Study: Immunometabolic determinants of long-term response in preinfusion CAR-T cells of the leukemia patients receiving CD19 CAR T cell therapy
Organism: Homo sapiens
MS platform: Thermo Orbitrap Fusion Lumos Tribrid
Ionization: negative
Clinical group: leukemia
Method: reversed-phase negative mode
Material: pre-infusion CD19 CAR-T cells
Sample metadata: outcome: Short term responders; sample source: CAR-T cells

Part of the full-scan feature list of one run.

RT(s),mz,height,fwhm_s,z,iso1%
2,202.4728,1.9e5,2,-,-
2,201.6830,1.4e5,3,-,-
3,622.7076,3.6e5,6,1,27
3,202.0962,3.0e5,4,-,-
3,292.8693,2.7e5,4,-,-
3,232.9028,2.1e5,3,-,-
3,202.1028,2.0e5,3,-,-
3,670.6590,1.8e5,3,-,-
3,160.9183,1.7e5,3,-,-
3,808.3132,1.4e5,4,-,-
3,474.7815,1.3e5,7,-,-
3,202.1087,1.3e5,2,-,-
3,770.5844,1.2e5,3,-,-
3,466.8158,1.1e5,7,-,-
3,586.6917,1.1e5,3,-,-
3,620.7120,1.1e5,4,-,-
3,560.7149,1.1e5,3,-,-
3,920.5123,1.0e5,3,1,44
3,376.8175,9.6e4,3,-,-
3,474.7599,8.9e4,7,-,-
3,917.5150,8.6e4,3,-,-
3,339.8590,8.3e4,3,-,-
3,559.7178,8.0e4,3,-,-
3,475.7806,7.8e4,4,-,-
3,840.5684,7.5e4,3,-,-
3,665.6582,7.0e4,3,-,-
3,201.0717,7.0e4,4,-,-
3,454.7902,6.9e4,3,-,-
3,332.8632,6.8e4,3,-,-
3,178.2935,6.4e4,3,-,-
3,703.6504,6.4e4,3,-,-
3,697.6530,6.3e4,3,-,-
3,342.8534,5.8e4,7,-,-
3,488.7662,5.7e4,3,-,-
3,819.5817,5.6e4,3,-,-
3,804.5717,5.2e4,3,-,-
3,986.4999,5.0e4,3,-,-
3,202.0994,2.5e5,6,-,-
3,768.6380,1.6e5,4,1,28
3,191.9290,1.2e5,6,-,-
